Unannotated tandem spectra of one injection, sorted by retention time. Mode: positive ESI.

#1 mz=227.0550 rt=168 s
55.0186 10 | 70.0658 36 |
84.0450 54 | 91.0580 11 |
116.0709 100 | 142.0863 15 |
149.0103 16 | 150.0179 25 |
174.0398 11 | 181.0972 13

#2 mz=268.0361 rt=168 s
59.0318 24 | 61.0111 17 |
73.0474 44 | 75.0267 50 |
77.0423 52 | 91.0578 100 |
93.0371 82 | 105.0734 47 |
119.0889 21 | 136.0758 33

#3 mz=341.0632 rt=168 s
85.0290 82 | 97.0288 100 |
122.0237 32 | 127.0392 40 |
136.0618 76 | 143.0014 53 |
145.0494 30 | 161.0122 70 |
187.0034 82 | 205.0140 30

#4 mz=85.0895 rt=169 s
53.0029 7 | 55.0185 4 |
56.0502 39 | 56.9655 52 |
57.0342 15 | 68.9978 21 |
69.0342 30 | 71.9525 100 |
72.0285 5 | 83.0498 6

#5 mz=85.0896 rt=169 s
53.0030 7 | 56.0502 24 |
56.9655 55 | 57.0342 15 |
68.9978 22 | 69.0341 31 |
69.0706 3 | 71.9525 100 |
72.0285 4 | 83.0498 5

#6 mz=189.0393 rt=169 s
56.9655 30 | 98.0129 34 |
111.0022 78 | 114.0552 72 |
120.0075 42 | 130.0500 47 |
134.0048 28 | 142.0863 100 |
156.9969 29 | 158.9963 28

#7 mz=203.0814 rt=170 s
62.0607 32 | 84.0449 14 |
87.0445 15 | 102.0917 100 |
126.0161 15 | 140.0027 17 |
145.0131 21 | 149.0081 69 |
149.0231 34 | 158.0135 28

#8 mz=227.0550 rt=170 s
70.0658 39 | 84.0449 55 |
84.0813 10 | 91.0581 9 |
116.0708 100 | 142.0862 22 |
149.0101 17 | 150.0180 18 |
166.0498 11 | 181.0968 11

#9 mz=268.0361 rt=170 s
59.0319 26 | 73.0475 47 |
75.0267 47 | 77.0423 59 |
91.0579 100 | 93.0371 73 |
97.1017 20 | 105.0734 44 |
136.0757 24 | 197.0558 32

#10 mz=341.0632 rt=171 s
85.0290 66 | 91.0393 27 |
97.0289 100 | 122.0239 26 |
127.0393 38 | 136.0619 63 |
143.0017 24 | 145.0497 23 |
161.0122 43 | 187.0045 43

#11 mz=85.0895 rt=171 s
53.0029 9 | 55.0186 5 |
56.0502 27 | 56.9655 55 |
57.0342 20 | 68.9977 34 |
69.0341 39 | 69.0705 4 |
71.9525 100 | 83.0497 7

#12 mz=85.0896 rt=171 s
53.0029 8 | 56.0502 24 |
56.9655 52 | 57.0342 20 |
68.9977 39 | 69.0341 43 |
69.0705 5 | 71.9525 100 |
72.0284 4 | 83.0497 6

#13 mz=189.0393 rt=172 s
98.0128 47 | 111.0022 74 |
114.0552 69 | 120.0075 46 |
128.0707 32 | 130.0499 64 |
134.0049 30 | 142.0499 35 |
142.0863 100 | 146.0811 29

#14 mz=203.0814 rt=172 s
61.0291 9 | 62.0608 34 |
102.0917 100 | 135.0212 10 |
140.0029 10 | 145.0132 15 |
149.0082 43 | 149.0231 20 |
158.0136 18 | 160.0110 11

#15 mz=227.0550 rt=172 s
70.0658 38 | 84.0449 60 |
84.0813 11 | 116.0708 100 |
140.0048 9 | 142.0862 35 |
149.0102 20 | 150.0178 12 |
166.0496 16 | 181.0970 13

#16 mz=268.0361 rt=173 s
59.0318 17 | 73.0474 37 |
75.0267 39 | 77.0423 54 |
91.0578 100 | 93.0371 75 |
105.0733 45 | 119.0889 17 |
136.0757 16 | 197.0556 95

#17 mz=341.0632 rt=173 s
85.0290 72 | 91.0394 17 |
97.0289 100 | 122.0238 32 |
127.0391 26 | 136.0618 63 |
143.0014 16 | 145.0495 21 |
161.0124 23 | 187.0038 26

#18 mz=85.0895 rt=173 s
53.0029 10 | 55.0185 7 |
56.0502 37 | 56.9655 57 |
57.0342 28 | 68.9978 52 |
69.0341 48 | 69.0705 5 |
71.9525 100 | 83.0497 7

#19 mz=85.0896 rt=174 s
53.0030 6 | 56.0502 18 |
56.9655 55 | 57.0342 20 |
68.0502 4 | 68.9977 49 |
69.0341 40 | 69.0705 6 |
71.9525 100 | 83.0497 8

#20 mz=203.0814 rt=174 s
61.0291 9 | 62.0607 35 |
89.0238 9 | 102.0917 100 |
135.0212 7 | 140.0025 9 |
145.0131 20 | 149.0083 31 |
149.0233 17 | 158.0135 10

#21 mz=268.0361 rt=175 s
59.0318 14 | 73.0474 26 |
75.0267 26 | 77.0423 29 |
91.0578 60 | 93.0371 43 |
105.0733 27 | 119.0888 11 |
197.0556 100 | 208.0717 16

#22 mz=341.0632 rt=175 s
84.0449 20 | 85.0290 80 |
97.0288 100 | 122.0238 33 |
127.0391 38 | 136.0618 76 |
140.0337 20 | 145.0495 28 |
161.0125 19 | 187.0040 22

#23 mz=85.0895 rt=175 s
53.0029 6 | 55.0186 4 |
56.0502 21 | 56.9655 51 |
57.0342 19 | 68.9977 33 |
69.0341 36 | 69.0705 6 |
71.9525 100 | 83.0497 5

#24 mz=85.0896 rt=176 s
53.0029 5 | 56.0502 15 |
56.9655 54 | 57.0342 15 |
68.9977 30 | 69.0341 33 |
69.0705 5 | 71.9525 100 |
83.0498 5

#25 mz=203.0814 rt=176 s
61.0291 14 | 62.0607 34 |
84.0450 7 | 89.0238 15 |
102.0917 100 | 117.0185 8 |
145.0131 29 | 149.0083 30 |
149.0231 19 | 158.0136 12

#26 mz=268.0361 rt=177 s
59.0318 15 | 73.0474 25 |
75.0267 26 | 77.0423 26 |
91.0578 48 | 93.0371 35 |
105.0733 24 | 119.0888 10 |
197.0556 100 | 208.0716 17

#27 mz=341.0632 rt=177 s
85.0290 93 | 91.0394 41 |
97.0289 100 | 110.0714 28 |
122.0239 52 | 127.0389 46 |
136.0618 99 | 140.0339 29 |
145.0496 36 | 161.0121 38

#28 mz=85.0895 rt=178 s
53.0029 6 | 55.0186 4 |
56.0502 18 | 56.9655 53 |
57.0342 16 | 68.9977 22 |
69.0342 26 | 69.0706 4 |
71.9525 100 | 83.0498 5

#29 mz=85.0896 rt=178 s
53.0030 5 | 56.0502 12 |
56.9655 56 | 57.0342 14 |
68.9978 20 | 69.0342 28 |
69.0705 5 | 71.9525 100 |
83.0497 5

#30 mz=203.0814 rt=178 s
61.0291 24 | 62.0608 31 |
84.0449 11 | 89.0238 23 |
102.0917 100 | 117.0185 17 |
145.0132 49 | 149.0082 27 |
149.0232 29 | 178.9930 10

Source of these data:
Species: Glycine max
Acquired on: Q Exactive
Sample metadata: method: positive ion mode, Q Exactive, MS2
Dataset: Glycine max (soybean)-MS2
Tags: Soybean
MassIVE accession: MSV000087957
